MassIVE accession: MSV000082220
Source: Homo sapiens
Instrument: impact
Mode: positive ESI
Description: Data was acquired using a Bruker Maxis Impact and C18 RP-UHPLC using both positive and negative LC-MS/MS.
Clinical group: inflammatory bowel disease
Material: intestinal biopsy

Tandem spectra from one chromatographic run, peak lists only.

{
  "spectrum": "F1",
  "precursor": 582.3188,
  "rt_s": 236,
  "ms2": [[89.060,0.03],[129.100,0.02],[133.087,0.02],[166.089,0.02],[431.467,0.02],[558.016,0.02],[579.310,0.06],[579.818,0.05],[582.319,1.00]]
}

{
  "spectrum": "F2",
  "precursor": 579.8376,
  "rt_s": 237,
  "ms2": [[89.057,1.00]]
}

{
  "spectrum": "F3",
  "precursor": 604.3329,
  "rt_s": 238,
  "ms2": [[129.104,0.02],[166.085,0.02],[177.112,0.03],[601.322,0.06],[601.825,0.03],[604.332,1.00]]
}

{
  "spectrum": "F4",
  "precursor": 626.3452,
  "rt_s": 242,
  "ms2": [[415.971,0.02],[477.987,0.02],[478.985,0.05],[539.999,0.03],[541.003,0.10],[542.007,0.03],[559.011,0.03],[622.023,0.03],[623.029,1.00],[624.031,0.26],[626.344,0.11]]
}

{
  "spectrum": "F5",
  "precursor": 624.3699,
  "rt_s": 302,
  "ms2": [[393.968,0.02],[475.990,0.03],[477.986,0.04],[540.003,0.10],[558.012,0.04],[622.025,1.00]]
}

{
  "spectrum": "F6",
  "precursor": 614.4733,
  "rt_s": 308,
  "ms2": [[58.043,0.10],[73.029,0.24],[80.053,0.28],[87.045,0.13],[89.059,0.69],[102.067,0.53],[111.070,0.06],[113.058,0.04],[117.088,0.06],[124.079,0.50],[131.068,0.07],[133.084,1.00],[134.087,0.09],[137.063,0.04],[143.068,0.04],[144.077,0.10],[146.092,0.33],[155.096,0.12],[159.099,0.06],[161.056,0.04],[166.088,0.13],[168.105,0.10],[175.090,0.06],[177.110,0.37],[178.116,0.04],[188.102,0.10],[190.115,0.08],[196.084,0.05],[199.127,0.04],[202.083,0.04],[210.114,0.05],[221.138,0.15],[233.069,0.06],[277.092,0.06],[313.146,0.09],[481.263,0.04]]
}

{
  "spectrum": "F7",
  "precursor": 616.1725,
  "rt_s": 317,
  "ms2": [[89.058,0.06],[124.079,0.11],[133.084,0.09],[144.076,0.03],[146.094,0.04],[166.087,0.05],[177.111,0.04],[290.928,0.03],[331.956,0.05],[333.948,0.03],[351.959,0.04],[393.966,0.08],[395.962,0.03],[413.974,0.06],[415.972,0.06],[455.983,0.08],[475.987,0.07],[477.986,0.11],[540.002,0.31],[555.161,0.05],[557.159,0.37],[558.010,0.10],[558.164,0.12],[559.159,0.03],[613.336,0.05],[614.175,0.07],[616.172,1.00]]
}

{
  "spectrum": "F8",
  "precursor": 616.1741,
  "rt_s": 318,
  "ms2": [[58.042,0.03],[89.060,0.05],[102.067,0.06],[124.079,0.05],[133.084,0.08],[177.110,0.03],[188.104,0.02],[331.952,0.04],[393.968,0.05],[411.979,0.02],[413.975,0.05],[455.984,0.06],[475.980,0.04],[477.989,0.11],[498.139,0.03],[540.004,0.22],[555.163,0.03],[557.163,0.38],[558.015,0.07],[558.165,0.17],[559.160,0.03],[614.176,0.06],[616.174,1.00]]
}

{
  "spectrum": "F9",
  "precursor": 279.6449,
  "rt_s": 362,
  "ms2": [[86.094,0.12],[104.106,0.40],[112.990,0.30],[125.000,0.27],[131.001,0.18],[135.921,0.06],[136.928,0.35],[139.031,0.06],[148.036,0.06],[149.010,0.11],[154.941,0.17],[162.946,0.33],[166.061,0.08],[172.950,0.14],[180.955,0.20],[181.025,0.07],[184.072,1.00],[185.069,0.09],[192.954,0.14],[198.964,0.22],[208.006,0.05],[210.965,0.13],[216.974,0.11],[228.977,0.08],[240.028,0.04],[240.100,0.06],[254.991,0.05]]
}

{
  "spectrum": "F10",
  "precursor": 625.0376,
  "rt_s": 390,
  "ms2": [[393.968,0.02],[475.990,0.02],[477.986,0.04],[540.003,0.11],[558.012,0.04],[622.025,1.00],[623.028,0.18]]
}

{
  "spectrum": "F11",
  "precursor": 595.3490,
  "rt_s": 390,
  "ms2": [[102.066,0.12],[121.062,0.05],[133.083,0.20],[177.113,0.11],[184.071,0.24],[247.203,0.05],[451.231,0.10],[495.249,0.11],[551.320,0.05],[593.337,0.31],[593.678,0.15],[595.344,1.00]]
}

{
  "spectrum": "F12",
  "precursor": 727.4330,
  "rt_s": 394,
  "ms2": [[87.044,0.02],[89.059,0.05],[117.090,0.02],[121.063,0.02],[133.084,0.07],[144.079,0.03],[165.088,0.03],[166.089,0.03],[177.109,0.02],[247.206,0.05],[291.230,0.03],[407.204,0.03],[451.229,0.03],[495.253,0.03],[661.388,0.03],[661.894,0.04],[669.374,0.02],[724.923,0.04],[727.430,1.00]]
}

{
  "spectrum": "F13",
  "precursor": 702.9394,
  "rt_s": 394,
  "ms2": [[89.060,0.40],[121.062,0.29],[133.085,1.00],[144.074,0.72],[146.094,0.31],[147.079,0.34],[155.097,0.26],[177.114,0.47],[247.203,0.53],[248.206,0.28],[291.225,0.33],[407.201,0.32],[451.228,0.27],[644.016,0.34]]
}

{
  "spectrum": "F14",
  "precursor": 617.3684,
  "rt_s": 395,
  "ms2": [[89.057,0.02],[121.063,0.04],[133.084,0.04],[144.075,0.03],[177.110,0.03],[247.204,0.03],[269.936,0.04],[287.945,0.03],[289.942,0.04],[290.927,0.02],[291.935,0.03],[329.956,0.02],[331.952,0.06],[333.944,0.03],[351.959,0.06],[352.941,0.02],[353.953,0.05],[391.974,0.03],[393.966,0.13],[395.966,0.03],[413.973,0.10],[415.967,0.08],[455.986,0.15],[457.979,0.02],[475.988,0.16],[477.986,0.28],[478.967,0.02],[495.250,0.03],[495.998,0.02],[540.002,0.74],[541.000,0.03],[558.011,0.25],[614.355,0.09],[614.852,0.05],[615.358,0.02],[617.366,1.00]]
}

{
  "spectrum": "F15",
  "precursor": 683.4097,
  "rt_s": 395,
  "ms2": [[89.060,0.03],[133.085,0.05],[166.090,0.03],[177.107,0.05],[617.866,0.03],[680.412,0.04],[680.908,0.03],[683.406,1.00]]
}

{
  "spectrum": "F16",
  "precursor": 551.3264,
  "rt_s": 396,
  "ms2": [[89.060,0.04],[133.085,0.04],[184.074,0.03],[277.097,0.04],[548.315,0.16],[548.818,0.10],[549.317,0.04],[551.325,1.00]]
}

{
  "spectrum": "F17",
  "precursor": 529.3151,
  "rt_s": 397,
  "ms2": [[89.057,0.04],[121.059,0.06],[133.085,0.08],[247.203,0.05],[341.304,0.09],[465.239,0.04],[469.226,0.06],[495.254,0.04],[526.305,0.12],[526.820,0.05],[529.312,1.00]]
}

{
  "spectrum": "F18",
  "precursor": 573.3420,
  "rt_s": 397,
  "ms2": [[89.057,0.05],[133.085,0.10],[247.202,0.07],[570.327,0.13],[573.339,1.00]]
}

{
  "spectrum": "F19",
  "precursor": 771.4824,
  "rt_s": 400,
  "ms2": [[771.367,0.01],[771.483,1.00]]
}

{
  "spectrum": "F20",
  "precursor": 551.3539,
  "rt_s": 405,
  "ms2": [[104.104,0.05],[184.073,0.15],[479.241,0.03],[495.241,0.03],[551.353,1.00]]
}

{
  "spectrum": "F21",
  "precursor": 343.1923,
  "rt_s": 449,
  "ms2": [[123.014,0.02],[137.025,0.02],[165.017,0.02],[171.033,0.02],[183.030,0.04],[189.042,0.03],[192.043,0.02],[193.054,0.02],[193.088,0.02],[195.072,0.02],[202.047,0.02],[211.059,0.03],[223.065,0.02],[229.069,0.02],[263.095,0.03],[343.192,1.00]]
}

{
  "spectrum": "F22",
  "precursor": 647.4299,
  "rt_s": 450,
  "ms2": [[343.192,1.00],[344.195,0.22],[345.197,0.03],[361.201,0.27],[362.206,0.07]]
}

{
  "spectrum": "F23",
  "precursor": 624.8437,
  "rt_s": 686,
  "ms2": [[90.977,0.03],[158.963,0.03],[216.921,0.06],[226.948,0.07],[413.977,0.02],[475.988,0.03],[477.983,0.04],[540.002,0.11],[558.015,0.03],[622.026,1.00],[623.027,0.19]]
}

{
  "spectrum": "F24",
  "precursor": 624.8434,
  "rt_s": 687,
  "ms2": [[158.961,0.02],[216.921,0.05],[218.919,0.03],[226.949,0.05],[415.968,0.03],[455.983,0.02],[477.983,0.04],[540.004,0.11],[558.013,0.04],[622.024,1.00],[623.029,0.17]]
}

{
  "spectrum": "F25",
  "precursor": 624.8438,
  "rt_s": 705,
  "ms2": [[90.975,0.03],[158.961,0.05],[216.920,0.07],[218.919,0.04],[226.948,0.09],[393.969,0.02],[413.975,0.02],[415.973,0.02],[455.984,0.03],[475.987,0.04],[477.986,0.07],[540.005,0.13],[558.008,0.04],[622.026,1.00],[623.025,0.16]]
}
